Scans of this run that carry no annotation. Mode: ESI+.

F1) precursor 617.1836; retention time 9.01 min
265.249	637
331.958	582
342.885	670
350.250	779
351.805	615
415.959	670
429.437	582
444.933	659
487.788	571
529.436	615
532.068	560
533.492	593
535.327	582
539.994	911
540.030	571
558.030	999
559.026	582
569.446	702
578.940	604
589.533	593
615.135	560
615.330	571

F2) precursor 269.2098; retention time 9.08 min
107.084	139
123.012	112
126.955	120
135.005	125
144.923	120
145.098	208
156.092	161
168.082	100
170.103	134
178.969	171
183.120	244
183.143	103
184.121	122
184.988	134
196.132	117
209.071	151
228.973	117
231.053	110
247.966	198
266.128	110
267.213	132
269.209	999

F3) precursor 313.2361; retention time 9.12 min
104.100	471
157.098	447
194.106	414
206.029	374
215.938	244
217.919	422
228.859	496
230.850	609
240.242	544
249.918	999
253.100	463
268.138	455
270.077	609
272.789	252
273.118	349
278.891	414
288.143	390
288.927	382
293.219	300
298.958	512
303.962	309
307.972	406

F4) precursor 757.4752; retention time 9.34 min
184.075	138
286.938	73
295.168	109
325.194	115
343.228	91
364.873	87
414.819	101
465.165	99
482.913	87
494.842	73
498.852	87
595.389	85
614.844	91
616.187	97
637.774	81
651.269	79
694.190	79
708.918	81
754.505	91
754.811	87
755.489	93
757.470	999

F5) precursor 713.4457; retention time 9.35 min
135.003	50
167.046	38
199.092	40
360.250	53
365.136	38
371.169	52
387.068	52
396.875	40
408.983	40
424.896	44
449.216	46
452.009	45
456.960	44
462.131	38
520.235	41
560.896	50
608.818	37
617.917	50
637.779	64
644.003	39
672.734	44
713.443	999

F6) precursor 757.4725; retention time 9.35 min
107.967	127
135.114	121
264.889	90
325.205	119
352.956	94
374.894	105
386.958	103
392.301	96
420.114	103
452.237	90
568.605	133
574.977	121
600.923	82
644.006	117
644.910	102
668.688	80
684.107	90
709.819	102
710.758	80
712.159	135
737.005	82
757.469	999

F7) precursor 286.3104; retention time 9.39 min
129.959	346
131.107	296
142.074	313
155.091	307
156.928	313
157.100	269
163.015	318
171.117	280
173.094	313
183.116	357
184.084	280
185.096	362
195.119	285
208.938	351
213.980	335
235.170	340
251.977	439
255.010	307
256.978	285
269.188	329
270.195	280
286.309	999

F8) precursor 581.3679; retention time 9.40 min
111.079	49
155.062	39
165.891	42
170.080	51
192.139	43
199.095	48
231.125	73
279.160	44
284.962	38
289.005	53
313.899	36
315.233	42
337.109	53
362.987	38
374.913	44
466.136	60
474.843	38
475.203	39
530.645	42
531.352	38
540.964	37
581.364	999

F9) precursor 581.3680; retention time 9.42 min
128.040	63
199.086	65
262.095	68
283.221	68
313.029	67
313.219	66
356.333	72
372.893	65
377.956	77
381.905	86
391.343	72
436.830	75
471.795	63
480.960	61
489.161	79
495.941	80
497.173	65
533.004	79
543.309	62
547.329	63
561.184	62
581.364	999

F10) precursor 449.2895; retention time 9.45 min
107.965	90
170.927	74
179.080	78
198.912	78
247.812	84
275.927	80
293.832	71
293.959	119
298.996	73
300.919	77
396.411	74
405.164	95
415.980	74
420.265	85
424.359	74
424.937	80
425.236	77
426.208	88
426.390	95
429.210	123
436.826	87
449.285	999

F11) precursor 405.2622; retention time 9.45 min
132.091	118
172.071	111
220.965	86
222.191	103
227.053	96
232.932	88
245.936	94
292.133	143
293.136	143
297.230	101
321.911	118
325.220	79
333.221	100
339.983	81
345.242	133
347.251	88
349.190	79
361.998	111
362.998	77
385.312	120
385.726	105
405.261	999

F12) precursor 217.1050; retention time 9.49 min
126.970	111
136.057	208
151.112	67
153.016	136
159.113	102
164.117	106
174.989	76
176.922	115
177.001	90
179.091	141
180.091	134
185.042	97
197.973	104
215.117	106
217.104	999

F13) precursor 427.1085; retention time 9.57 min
105.031	251
113.961	94
160.987	161
163.080	87
165.973	81
179.000	292
180.006	87
197.013	318
209.131	85
215.017	91
219.028	84
305.069	160
323.085	102
330.252	94
341.412	97
362.130	96
365.151	85
381.095	137
387.945	90
399.107	201
407.222	82
427.104	999

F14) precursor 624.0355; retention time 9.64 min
125.993	15
269.934	19
289.942	17
290.922	19
291.941	17
311.944	18
331.951	25
351.960	17
393.969	50
395.958	19
413.974	35
415.969	30
416.961	14
455.984	37
457.979	19
475.992	71
477.992	64
540.004	110
541.003	22
558.011	37
622.029	999
624.036	21

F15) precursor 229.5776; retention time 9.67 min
105.033	894
105.064	160
120.961	165
135.943	177
145.924	182
153.058	157
157.050	160
160.989	999
163.076	309
165.018	162
166.111	191
179.001	903
180.008	165
186.952	363
187.086	155
191.053	155
197.012	741
200.059	282
209.065	547
209.134	172
215.020	331
218.067	307

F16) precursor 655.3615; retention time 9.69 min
105.032	76
216.921	69
241.134	75
244.104	61
311.197	65
313.222	100
314.215	79
365.133	999
366.141	185
367.147	61
390.875	64
401.156	75
468.123	68
477.340	78
571.913	66
574.433	74
581.923	79
599.227	66
617.151	81
631.877	64
633.033	68
653.312	64

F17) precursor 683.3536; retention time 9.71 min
163.074	49
250.158	44
288.927	51
320.168	38
338.109	38
339.254	39
341.209	971
341.802	43
342.211	319
343.213	100
365.135	999
365.192	52
366.138	314
367.145	86
371.154	41
392.321	48
398.868	41
427.106	46
532.959	40
635.796	42
643.446	41
683.347	41

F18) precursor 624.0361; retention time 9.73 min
287.946	14
289.941	27
290.922	24
329.961	16
331.950	37
341.208	13
373.969	14
391.969	16
393.968	32
413.977	39
415.968	28
455.985	27
457.979	15
475.991	58
477.989	63
478.999	13
540.004	141
541.008	17
558.016	48
559.018	13
622.029	999
624.032	22

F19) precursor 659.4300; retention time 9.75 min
137.914	103
317.197	105
339.191	101
340.189	119
341.208	999
342.210	506
358.816	103
365.131	175
366.134	197
384.152	117
390.894	161
423.879	103
426.850	115
463.865	103
476.887	107
542.066	107
555.047	113
562.750	127
601.997	123
617.172	105
626.585	115
630.282	113

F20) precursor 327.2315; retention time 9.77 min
91.050	32
119.080	32
129.987	39
163.073	35
170.108	30
226.885	36
244.919	27
252.939	27
253.170	33
262.930	32
274.963	34
280.935	32
285.271	34
286.303	26
286.965	35
303.295	29
310.302	32
310.870	30
323.023	28
324.971	28
325.211	136
327.228	999

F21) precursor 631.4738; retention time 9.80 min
255.894	73
264.264	73
268.966	74
308.216	73
313.212	74
319.217	71
322.186	69
323.194	71
325.212	89
327.227	999
328.233	366
331.190	76
376.889	73
386.974	84
424.892	71
455.044	89
526.404	127
544.153	82
626.789	101
628.425	122
629.043	79
629.419	122

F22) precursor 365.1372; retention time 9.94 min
131.034	105
204.062	66
205.971	90
231.068	75
239.139	80
242.192	63
244.104	102
255.102	78
269.224	85
270.987	61
275.161	93
282.893	75
311.039	125
319.118	63
324.204	110
325.219	208
326.214	91
327.206	93
340.798	73
346.269	63
363.237	103
365.137	999

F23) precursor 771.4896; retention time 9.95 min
155.064	129
237.106	132
335.911	80
448.942	113
450.297	122
453.335	85
454.920	89
468.355	94
490.305	85
493.320	94
564.502	108
574.786	122
580.257	94
644.024	179
668.965	113
682.853	118
685.362	125
685.799	78
704.727	87
726.056	80
748.884	99
771.484	999

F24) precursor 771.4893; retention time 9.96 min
287.157	76
393.137	97
410.191	94
453.288	90
455.116	105
478.849	80
493.784	73
506.285	67
570.875	79
582.715	101
589.832	65
598.676	93
607.822	67
607.856	68
616.142	104
618.946	85
664.782	116
671.743	82
711.092	84
714.269	108
751.157	105
771.485	999

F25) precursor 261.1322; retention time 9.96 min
105.067	142
135.040	142
145.098	137
156.898	113
158.959	84
165.981	99
172.999	91
173.125	125
175.121	161
189.004	116
194.952	135
200.921	82
203.145	128
209.955	180
215.026	137
220.149	94
222.178	144
244.919	108
253.933	147
259.142	82
259.289	89
261.131	999

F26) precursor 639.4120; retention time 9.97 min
127.071	105
184.068	94
195.035	108
245.986	112
251.116	113
284.274	89
297.007	90
323.199	156
337.101	205
338.103	96
341.202	140
356.885	83
417.844	85
448.963	90
506.334	135
550.840	101
571.004	94
578.758	83
584.426	92
602.823	87
606.718	136
639.405	999

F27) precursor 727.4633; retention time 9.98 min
161.018	52
184.076	72
209.189	56
233.084	53
339.191	48
354.202	58
374.932	82
384.929	54
398.239	50
412.722	51
417.092	66
453.864	60
470.895	66
572.222	46
619.179	47
641.377	54
657.929	56
693.084	57
709.315	46
724.866	51
725.541	62
727.456	999

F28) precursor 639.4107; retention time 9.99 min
162.964	143
184.076	231
190.999	109
214.143	118
226.807	116
243.007	122
295.188	138
323.200	154
325.212	113
328.229	177
336.199	134
337.112	193
341.207	170
375.194	111
435.865	120
503.164	127
553.301	134
558.175	113
573.317	129
599.383	113
603.272	106
639.406	999

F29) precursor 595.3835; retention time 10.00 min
214.116	99
218.881	97
293.207	173
293.955	95
325.205	101
327.227	493
328.234	189
339.202	101
406.142	124
410.985	115
421.898	144
429.956	130
433.426	115
445.823	97
454.967	115
464.075	117
508.876	133
511.277	99
511.884	124
543.991	135
580.310	126
595.379	999

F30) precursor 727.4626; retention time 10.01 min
107.961	83
171.060	82
184.071	65
199.044	110
288.886	83
308.292	89
326.293	65
328.234	79
331.922	77
420.191	108
424.485	65
445.798	71
541.510	64
545.942	77
589.574	107
594.845	74
638.487	64
666.524	67
705.620	67
707.821	89
723.988	68
727.459	999

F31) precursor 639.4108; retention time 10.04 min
168.973	61
170.093	62
217.085	58
230.886	47
275.141	43
311.190	53
322.272	52
327.230	218
328.228	83
336.853	64
337.106	113
337.206	54
339.180	44
375.190	54
391.205	62
447.914	44
453.372	56
576.338	60
600.992	48
608.676	52
621.286	58
639.407	999

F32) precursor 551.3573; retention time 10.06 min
130.091	90
139.075	83
158.984	67
233.078	83
260.162	75
287.147	61
325.172	73
327.235	68
357.186	76
358.929	69
396.839	91
418.879	72
429.841	75
434.910	79
463.355	73
465.242	88
466.247	80
466.995	92
492.975	73
529.138	62
533.740	72
551.354	999

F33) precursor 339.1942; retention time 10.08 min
107.963	122
109.095	85
122.067	122
185.098	115
208.973	95
262.188	82
285.060	156
293.771	85
298.697	96
299.196	93
301.078	107
301.199	83
303.112	93
309.154	91
318.880	87
318.912	96
320.232	89
321.897	89
337.100	185
337.180	117
337.241	130
339.191	999

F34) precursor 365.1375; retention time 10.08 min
146.083	83
177.186	70
181.124	68
185.128	73
206.941	116
227.188	89
228.919	87
229.905	95
243.095	68
269.218	67
316.903	67
320.007	102
323.194	77
325.212	200
326.214	70
327.227	427
330.726	73
341.250	92
343.213	68
343.888	111
359.235	76
365.134	999

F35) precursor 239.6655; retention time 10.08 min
105.073	273
111.058	361
129.051	297
133.102	288
134.100	273
135.056	292
136.067	307
140.950	263
151.087	317
154.057	307
160.063	283
165.101	375
167.077	336
174.078	288
176.102	366
189.089	297
194.064	273
195.105	283
203.111	297
204.119	322
225.144	999
225.834	278

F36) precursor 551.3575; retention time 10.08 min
142.063	101
155.064	71
156.072	61
199.092	56
219.099	51
240.896	56
243.116	48
249.947	57
261.216	47
309.833	51
325.219	51
332.971	70
339.235	65
374.863	80
425.218	81
456.527	63
463.347	52
488.281	50
489.253	69
505.130	52
509.618	47
551.356	999

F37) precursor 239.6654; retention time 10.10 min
107.065	229
122.098	215
124.025	229
138.052	256
143.068	239
149.069	252
161.104	286
165.105	279
165.991	202
168.078	215
180.078	225
182.086	256
184.120	246
188.095	242
189.100	239
189.958	222
204.118	468
207.070	205
215.952	209
218.132	999
225.146	690
226.145	205

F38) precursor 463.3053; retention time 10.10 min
107.082	116
126.140	126
142.022	128
160.983	84
173.075	91
199.096	100
202.088	84
253.145	91
277.198	86
285.877	103
291.055	110
324.901	86
356.160	89
377.194	168
418.891	96
419.290	103
424.297	95
425.195	84
440.273	103
443.993	88
445.311	145
463.302	999

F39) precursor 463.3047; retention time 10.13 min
104.106	122
206.932	102
259.116	102
269.875	135
292.905	100
327.243	111
328.392	133
338.151	102
344.135	104
348.985	85
357.905	100
362.028	107
363.176	81
363.867	98
374.455	85
377.194	85
393.302	87
402.002	109
421.322	113
447.413	85
461.233	135
463.300	999

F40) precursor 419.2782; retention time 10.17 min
136.934	140
153.127	89
184.071	100
189.087	76
233.960	92
252.923	98
260.091	80
261.924	128
269.228	82
293.134	96
301.977	107
307.086	76
329.147	82
334.800	101
341.236	107
343.881	78
356.919	119
377.094	119
381.023	82
391.025	78
399.866	94
419.275	999

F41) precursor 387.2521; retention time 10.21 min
118.919	64
149.059	58
158.097	81
223.927	82
224.135	62
240.017	69
242.248	84
267.139	74
269.153	59
273.967	72
284.905	59
297.934	73
313.783	72
324.337	64
327.231	132
328.226	66
328.901	80
329.212	62
357.995	77
385.187	65
385.390	96
387.250	999

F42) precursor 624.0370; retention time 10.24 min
125.991	17
248.986	18
267.945	19
269.936	31
290.930	26
291.943	19
329.956	17
331.953	40
333.948	17
352.944	18
393.972	57
411.981	19
413.976	40
415.971	27
455.987	44
457.975	23
475.992	43
477.988	74
540.004	106
558.013	53
622.029	999
624.037	35

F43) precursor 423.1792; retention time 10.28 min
136.929	149
163.106	167
166.091	110
212.901	147
216.233	123
220.837	110
238.973	132
295.194	215
305.915	110
313.221	127
331.214	105
343.180	123
343.873	105
345.210	112
360.934	112
372.451	108
372.916	105
379.877	105
382.251	123
414.329	110
421.235	114
423.179	999

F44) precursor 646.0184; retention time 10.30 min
291.150	44
309.188	55
323.212	49
327.223	161
328.259	63
339.103	45
340.137	47
342.205	49
343.222	60
345.233	59
346.245	46
373.227	45
412.941	46
445.869	45
456.352	58
476.718	58
536.797	65
599.407	49
603.253	75
611.823	45
643.486	50
644.009	999

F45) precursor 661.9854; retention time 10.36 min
135.001	102
259.049	102
283.204	99
301.216	94
327.221	155
359.230	108
360.296	101
368.777	89
373.192	102
444.442	99
468.790	116
486.558	83
520.666	82
530.755	97
531.186	92
533.248	99
564.961	94
568.458	111
598.482	106
624.385	83
659.981	999
661.977	235

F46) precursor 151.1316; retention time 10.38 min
91.051	13
104.051	11
105.055	11
106.068	13
107.075	13
118.067	21
120.080	78
121.085	19
122.058	12
132.004	17
133.006	11
134.097	268
135.072	12
135.104	999
135.138	22
136.107	103
138.089	12
148.043	13
148.113	21
149.116	13
151.130	216

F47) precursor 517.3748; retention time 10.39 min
157.085	79
180.963	82
270.981	66
284.858	58
307.340	75
351.018	57
351.141	72
372.904	64
397.902	62
401.866	57
402.876	61
417.491	64
428.654	104
438.825	65
441.075	57
451.214	59
453.301	54
454.870	58
455.146	57
477.244	79
496.118	57
517.370	999

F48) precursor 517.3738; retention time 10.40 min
143.018	156
145.017	109
213.107	97
224.997	128
232.926	156
325.223	90
327.224	106
330.202	104
384.855	102
397.184	85
429.132	144
437.446	97
440.933	104
442.778	83
442.933	85
450.897	83
468.355	80
471.004	137
475.524	92
497.666	94
515.326	104
517.372	999

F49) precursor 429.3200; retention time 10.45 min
106.989	109
118.085	99
134.027	79
140.044	117
193.989	97
211.139	80
244.807	62
283.141	66
305.048	68
305.118	62
311.295	85
319.015	130
324.075	63
326.228	97
339.869	79
354.056	111
387.185	137
391.899	60
407.205	143
416.130	69
427.171	71
429.320	999

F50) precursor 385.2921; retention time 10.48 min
93.068	115
172.014	100
198.007	113
223.100	109
242.069	107
253.116	117
274.851	119
295.195	111
296.859	111
305.810	105
313.201	101
317.946	92
323.187	94
324.211	103
325.208	130
327.232	226
328.240	119
345.107	126
345.218	100
370.039	174
383.322	100
385.292	999

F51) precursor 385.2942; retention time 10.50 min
122.063	86
228.925	98
269.937	98
278.854	88
293.055	95
301.012	100
306.026	92
308.374	106
315.152	83
316.372	95
324.921	83
325.068	83
327.224	224
329.237	86
341.386	94
342.984	86
343.217	112
345.236	104
347.110	88
360.027	103
370.272	92
385.291	999

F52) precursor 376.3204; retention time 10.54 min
118.921	92
160.925	99
168.955	114
219.951	78
232.929	71
248.881	88
250.863	92
288.034	88
291.083	78
296.122	87
297.865	95
311.193	83
315.088	111
317.201	83
329.255	76
333.806	76
335.159	99
339.202	73
339.814	101
364.702	94
371.372	73
376.319	999

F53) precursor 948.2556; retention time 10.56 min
135.003	94
267.783	80
325.206	261
326.210	85
327.229	999
328.237	262
329.245	230
330.241	83
459.192	93
497.116	105
509.784	66
590.833	100
614.834	91
643.415	66
644.010	350
645.023	164
713.270	85
750.765	97
859.097	68
875.820	68
887.384	65
894.245	68

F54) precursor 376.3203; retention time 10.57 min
156.139	58
158.924	61
161.975	63
180.966	60
184.887	68
203.909	52
219.942	52
227.071	66
228.967	52
253.144	70
258.175	54
275.052	90
290.175	74
306.901	69
311.959	76
313.208	53
331.983	53
333.970	63
350.004	70
352.821	61
365.136	93
376.315	999

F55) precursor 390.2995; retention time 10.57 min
92.059	98
121.027	110
149.018	83
174.111	101
180.869	96
199.975	86
265.907	86
269.234	167
287.191	88
304.066	95
304.958	117
316.864	125
317.180	108
328.235	90
329.242	330
329.995	108
332.931	88
348.918	83
351.734	115
355.953	85
371.261	125
390.296	999

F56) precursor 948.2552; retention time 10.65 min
274.983	71
323.199	75
325.214	347
326.216	63
327.229	999
328.235	402
330.242	63
347.251	60
353.236	67
400.758	63
644.011	181
645.003	59
664.819	80
723.683	73
726.717	73
750.542	60
771.774	62
808.537	62
820.454	60
856.731	82
867.067	84
874.979	72

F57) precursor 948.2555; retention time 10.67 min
136.036	40
304.913	45
309.224	41
309.983	45
323.205	37
325.211	95
326.229	36
327.229	999
328.238	263
329.236	42
330.191	48
341.203	41
345.236	52
374.825	50
386.872	36
560.858	49
574.825	36
644.011	154
645.011	91
678.678	42
727.887	45
730.558	42

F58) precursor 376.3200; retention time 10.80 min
144.993	36
180.959	37
184.071	33
184.961	43
193.995	32
199.981	36
214.915	35
246.942	36
258.873	34
270.902	40
272.083	32
273.161	34
279.889	37
311.173	34
313.163	34
315.231	40
330.137	39
333.280	36
333.876	36
351.223	39
368.017	43
376.318	999

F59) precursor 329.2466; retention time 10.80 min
109.102	83
145.101	58
160.928	78
163.081	85
203.108	61
204.891	61
205.909	72
227.182	69
233.093	59
233.869	44
271.243	78
285.272	64
286.311	138
287.312	129
292.106	86
293.945	86
295.958	63
315.011	49
317.950	44
327.229	684
327.380	115
329.243	999

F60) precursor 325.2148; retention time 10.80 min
139.108	269
142.020	299
142.982	185
148.004	295
155.878	260
170.925	273
186.917	224
188.111	255
250.914	163
258.832	216
262.924	220
263.864	180
274.165	251
283.952	180
284.204	101
286.230	176
286.307	660
301.168	238
306.692	185
323.205	361
323.252	224
325.211	999

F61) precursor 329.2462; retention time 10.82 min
133.100	110
154.923	53
157.103	60
159.110	40
161.127	52
224.150	53
267.214	46
271.239	74
276.957	50
284.983	62
285.026	47
286.310	239
287.289	39
287.937	45
288.123	41
288.319	34
289.177	54
290.214	43
302.932	57
310.307	52
327.229	411
329.244	999

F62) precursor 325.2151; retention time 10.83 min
96.995	193
124.123	299
133.100	304
134.999	256
135.126	280
145.012	212
177.128	285
205.170	154
222.126	280
230.956	212
245.066	265
254.048	159
254.835	154
259.120	270
274.884	188
285.274	251
286.285	280
286.310	849
289.249	299
309.217	299
323.200	584
325.213	999

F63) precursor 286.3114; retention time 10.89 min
101.059	72
107.086	63
119.085	64
143.080	68
162.010	67
162.099	75
172.971	72
174.895	93
176.142	70
187.105	69
188.152	65
198.910	65
203.178	146
242.940	82
245.231	79
251.990	82
252.044	75
269.219	149
269.313	70
273.269	68
282.830	68
286.310	999

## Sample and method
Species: Veillonella sp. 6127
Mass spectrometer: maXis
Run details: material: biofilm extract
Study: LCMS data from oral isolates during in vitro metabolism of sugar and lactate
